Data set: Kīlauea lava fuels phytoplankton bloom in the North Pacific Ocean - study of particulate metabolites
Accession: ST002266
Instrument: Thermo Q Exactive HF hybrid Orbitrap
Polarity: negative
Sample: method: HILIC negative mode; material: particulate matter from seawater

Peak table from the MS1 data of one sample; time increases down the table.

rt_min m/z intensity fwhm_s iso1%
16.95 132.056 2.4e5 6 -
16.95 121.051 1.1e5 8 -
16.97 212.834 5.4e4 12 -
16.98 60.967 1.4e5 8 -
16.98 228.070 9.9e4 31 -
16.98 135.982 6.8e4 4 -
17.00 61.009 9.9e4 12 -
17.00 60.975 9.2e4 8 -
17.01 191.975 2.1e5 80 -
17.01 127.896 1.1e5 10 -
17.01 139.937 9.2e4 22 -
17.01 250.923 8.1e4 6 -
17.03 214.081 2.8e5 58 -
17.03 61.036 1.3e5 6 -
17.03 199.170 9.0e4 9 -
17.04 107.933 1.1e5 26 -
17.06 270.066 9.0e4 19 -
17.06 166.952 5.9e4 12 -
17.08 60.967 1.4e5 8 -
17.08 214.832 6.3e4 6 -
17.08 212.872 5.1e4 8 -
17.09 224.878 9.7e4 18 -
17.09 312.897 8.8e4 7 -
17.09 145.051 7.1e4 9 -
17.11 346.872 2.2e5 12 -
17.11 348.870 1.4e5 15 -
17.12 283.630 8.9e4 255 -
17.12 230.955 5.4e4 6 -
17.14 87.008 6.5e4 6 -
17.15 60.869 2.7e5 8 -
17.15 60.974 1.3e5 15 -
17.15 138.019 8.4e4 18 -
17.17 92.959 5.7e4 8 -
17.18 264.943 1.5e5 13 -
17.18 86.024 6.7e4 9 -
17.20 271.901 9.4e4 10 -
17.20 193.973 7.4e4 8 -
17.21 61.027 1.8e5 29 -
17.21 117.018 7.4e4 12 -
17.23 78.918 2.0e5 125 -
17.23 103.039 6.8e4 6 -
17.23 199.170 6.4e4 7 -
17.25 143.107 2.4e5 96 -
17.25 227.740 1.2e5 37 -
17.26 216.854 1.2e5 7 -
17.26 272.884 9.7e4 6 -
17.26 61.009 9.6e4 22 -
17.26 172.957 7.1e4 13 -
17.28 118.926 2.7e5 15 -
17.28 165.019 2.0e5 12 -
17.29 209.009 2.7e5 9 -
17.29 195.905 2.5e5 13 -
17.29 143.915 2.5e5 11 -
17.29 134.894 1.7e5 12 -
17.29 166.952 9.3e4 6 -
17.31 89.023 8.4e4 10 -
17.31 326.876 8.0e4 6 -
17.32 145.051 2.5e5 8 -
17.32 121.051 1.2e5 12 -
17.32 316.891 1.2e5 15 -
17.35 109.040 3.1e5 7 -
17.35 91.029 2.1e5 5 -
17.35 132.056 2.0e5 11 -
17.35 92.024 1.8e5 8 -
17.35 134.035 1.3e5 8 -
17.35 118.040 9.8e4 7 -
17.37 61.004 1.2e5 15 -
17.37 96.977 8.0e4 19 -
17.38 61.009 1.4e5 19 -
17.38 60.974 1.1e5 9 -
17.38 134.960 1.1e5 65 -
17.38 145.097 1.0e5 20 -
17.40 228.070 8.8e4 10 -
17.41 85.028 6.8e4 12 -
17.43 60.957 1.5e5 6 -
17.45 224.878 9.7e4 11 -
17.45 60.967 9.3e4 7 -
17.45 240.871 9.0e4 15 -
17.45 214.833 6.0e4 16 -
17.46 60.947 1.6e5 6 -
17.48 139.937 6.7e4 12 -
17.51 61.010 1.2e5 6 -
17.51 305.897 5.0e4 12 -
17.54 326.876 8.1e4 6 -
17.54 89.023 6.0e4 6 -
17.55 140.965 1.2e5 38 -
17.55 237.125 8.0e4 6 -
17.57 61.027 1.9e5 53 -
17.57 256.236 6.3e4 6 -
17.57 129.055 5.8e4 8 -
17.60 258.911 7.2e4 11 -
17.62 135.982 8.6e4 15 -
17.63 172.976 6.6e4 7 -
17.65 112.936 1.6e5 15 -
17.65 270.066 7.5e4 4 -
17.65 138.019 6.7e4 13 -
17.66 233.154 6.2e4 6 -
17.71 109.040 3.1e5 7 -
17.71 91.029 2.3e5 8 -
17.71 145.051 2.0e5 5 -
